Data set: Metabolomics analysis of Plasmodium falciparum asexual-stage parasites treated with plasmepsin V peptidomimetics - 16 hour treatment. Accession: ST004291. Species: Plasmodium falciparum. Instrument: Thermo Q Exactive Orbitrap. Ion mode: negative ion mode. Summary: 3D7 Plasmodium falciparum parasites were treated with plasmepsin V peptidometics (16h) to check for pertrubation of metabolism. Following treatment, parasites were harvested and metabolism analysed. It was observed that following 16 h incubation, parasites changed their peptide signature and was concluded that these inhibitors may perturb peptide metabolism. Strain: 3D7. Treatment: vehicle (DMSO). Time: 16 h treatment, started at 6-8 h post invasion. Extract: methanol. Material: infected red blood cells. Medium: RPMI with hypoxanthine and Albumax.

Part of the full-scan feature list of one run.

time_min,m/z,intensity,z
14.63,168.028,1.2e5,-
14.63,379.955,6.3e4,-
14.63,379.879,5.9e4,-
14.64,402.021,2.5e5,-
14.64,406.966,2.5e5,-
14.64,423.869,1.5e5,-
14.64,559.782,1.0e5,-
14.64,598.383,9.6e4,-
14.64,223.994,8.6e4,-
14.64,311.989,6.7e4,-
14.64,523.825,6.2e4,-
14.66,326.109,2.5e5,-
14.66,149.045,2.2e5,-
14.66,147.043,1.2e5,-
14.66,356.903,1.1e5,-
14.66,383.914,8.6e4,-
14.66,293.979,8.6e4,-
14.66,371.008,8.1e4,-
14.66,141.968,7.7e4,-
14.66,267.963,7.3e4,-
14.66,300.049,7.1e4,-
14.66,514.683,7.0e4,-
14.66,114.936,7.0e4,-
14.67,146.059,3.3e5,-
14.67,146.026,2.1e5,-
14.67,377.880,1.7e5,-
14.67,202.004,1.0e5,-
14.67,116.944,1.0e5,-
14.67,294.903,6.2e4,-
14.67,239.077,5.9e4,-
14.67,336.913,5.8e4,-
14.69,211.001,2.4e5,-
14.69,281.979,1.9e5,-
14.69,157.051,7.2e4,-
14.69,237.124,7.0e4,-
14.69,199.001,6.7e4,-
14.70,368.027,2.9e5,-
14.70,279.012,2.5e5,-
14.70,90.971,1.4e5,-
14.70,193.035,9.9e4,-
14.70,320.823,6.8e4,-
14.72,405.982,1.7e5,-
14.72,397.075,1.6e5,-
14.72,188.981,1.0e5,-
14.72,277.033,7.8e4,-
14.72,366.109,7.7e4,-
14.72,716.795,6.4e4,-
14.72,316.968,6.2e4,-
14.73,126.980,2.1e5,-
14.73,116.968,1.0e5,-
14.73,221.082,9.0e4,-
14.73,266.872,8.5e4,-
14.73,505.939,8.1e4,-
14.73,337.054,6.9e4,-
14.73,325.185,6.1e4,-
14.75,367.105,2.9e5,-
14.75,280.995,2.9e5,-
14.75,145.082,1.7e5,-
14.75,238.937,1.3e5,-
14.75,145.041,1.3e5,-
14.75,87.009,1.0e5,-
14.75,116.953,9.2e4,-
14.75,85.029,8.4e4,-
14.75,616.838,8.0e4,-
14.75,375.010,7.4e4,-
14.75,303.060,6.4e4,-
14.75,115.076,6.2e4,-
14.77,168.991,2.8e5,-
14.77,131.035,2.6e5,-
14.77,218.991,2.1e5,-
14.77,170.970,2.0e5,-
14.77,128.960,1.5e5,-
14.77,227.008,1.5e5,-
14.77,256.947,1.0e5,-
14.77,266.979,8.3e4,-
14.77,114.980,8.0e4,-
14.77,435.031,7.2e4,-
14.78,597.398,3.2e5,1
14.78,145.074,2.7e5,-
14.78,363.081,2.7e5,1
14.78,243.039,1.8e5,-
14.78,304.115,1.8e5,-
14.78,401.037,1.1e5,-
14.78,154.975,1.1e5,-
14.78,283.977,1.0e5,-
14.78,341.016,9.5e4,-
14.78,167.044,9.3e4,-
14.78,128.055,8.2e4,-
14.78,273.049,8.1e4,-
14.78,385.147,7.8e4,-
14.78,354.924,7.6e4,-
14.78,100.965,7.1e4,-
14.78,369.042,7.1e4,-
14.80,255.038,1.5e5,-
14.80,416.925,1.4e5,-
14.80,130.087,1.0e5,-
14.80,456.860,8.3e4,-
14.80,396.838,7.8e4,-
14.80,304.956,6.6e4,-
14.80,254.968,6.6e4,-
14.80,322.839,6.3e4,-
14.80,223.010,6.0e4,-
14.81,404.999,2.9e5,-
14.81,272.089,1.2e5,-
14.81,254.862,1.1e5,-
14.81,160.968,9.2e4,-
14.81,334.838,9.1e4,-
14.81,201.019,9.0e4,-
14.81,140.979,7.3e4,-
14.81,227.202,6.1e4,-
14.83,520.842,2.6e5,-
14.83,376.896,2.6e5,-
14.83,558.798,1.6e5,-
14.83,125.036,1.1e5,-
14.83,460.840,9.0e4,-
14.83,504.955,8.7e4,-
14.83,284.268,8.3e4,-
14.83,378.895,8.1e4,-
14.83,291.131,6.5e4,-
14.83,514.808,6.4e4,-
14.84,284.972,2.8e5,-
14.84,422.885,2.0e5,-
14.84,620.800,1.3e5,-
14.84,384.929,1.2e5,-
14.84,116.951,1.2e5,-
14.84,145.085,1.2e5,-
14.84,758.713,8.7e4,-
14.84,682.802,7.6e4,-
14.84,596.755,7.2e4,-
14.84,566.956,6.7e4,-
14.86,458.841,2.4e5,-
14.86,145.043,1.8e5,-
14.86,109.041,1.3e5,-
14.86,823.568,1.3e5,-
14.86,522.840,9.7e4,-
14.86,406.997,6.7e4,-
14.86,820.715,6.7e4,-
14.88,123.902,2.2e5,-
14.88,482.886,1.9e5,-
14.88,193.065,1.3e5,-
14.88,582.843,1.1e5,-
14.88,720.757,8.6e4,-
14.88,484.885,8.2e4,-
14.88,658.755,6.7e4,-
14.88,782.760,6.2e4,-
14.89,444.931,1.1e5,-
14.89,354.011,9.8e4,-
14.89,622.797,7.2e4,-
14.91,316.055,8.0e4,-
14.91,391.967,6.7e4,-
14.92,160.926,9.1e4,-
14.92,355.032,6.0e4,-
14.92,392.987,5.9e4,-
14.94,487.100,1.6e5,-
14.94,824.570,7.4e4,-
14.95,210.960,8.3e4,-
14.95,252.952,6.9e4,-
14.97,407.854,2.0e5,-
14.97,308.918,1.6e5,-
14.97,116.951,1.6e5,-
14.97,115.004,9.6e4,-
14.97,227.951,9.5e4,-
14.97,88.040,9.3e4,-
14.97,566.970,8.1e4,-
14.98,467.014,2.5e5,-
14.98,346.875,2.0e5,-
14.98,264.929,1.7e5,-
14.98,445.810,1.4e5,-
14.98,311.168,6.2e4,-
15.00,269.943,2.5e5,-
15.00,267.072,1.0e5,-
15.00,446.830,9.0e4,-
15.00,363.865,8.4e4,-
15.00,246.918,7.8e4,-
15.00,507.810,7.7e4,-
15.02,309.897,1.5e5,-
15.02,231.986,1.5e5,-
15.02,409.853,9.8e4,-
15.02,236.908,6.9e4,-
15.03,141.974,1.6e5,-
15.03,119.050,7.1e4,-
15.03,557.707,6.2e4,-
15.05,102.056,1.2e5,-
15.05,409.945,6.7e4,-
15.06,334.033,3.1e5,-
15.06,371.989,1.8e5,-
15.06,138.941,1.7e5,-
15.06,182.931,1.0e5,-
15.06,266.010,9.2e4,-
15.08,290.043,1.3e5,-
15.08,211.001,1.0e5,-
15.08,239.077,8.1e4,-
15.08,255.072,8.0e4,-
15.10,200.942,7.4e4,-
15.11,139.984,2.0e5,-
15.11,97.984,1.3e5,-
15.13,243.099,1.8e5,-
15.13,270.957,7.9e4,-
15.13,687.665,6.2e4,-
15.14,406.870,2.9e5,-
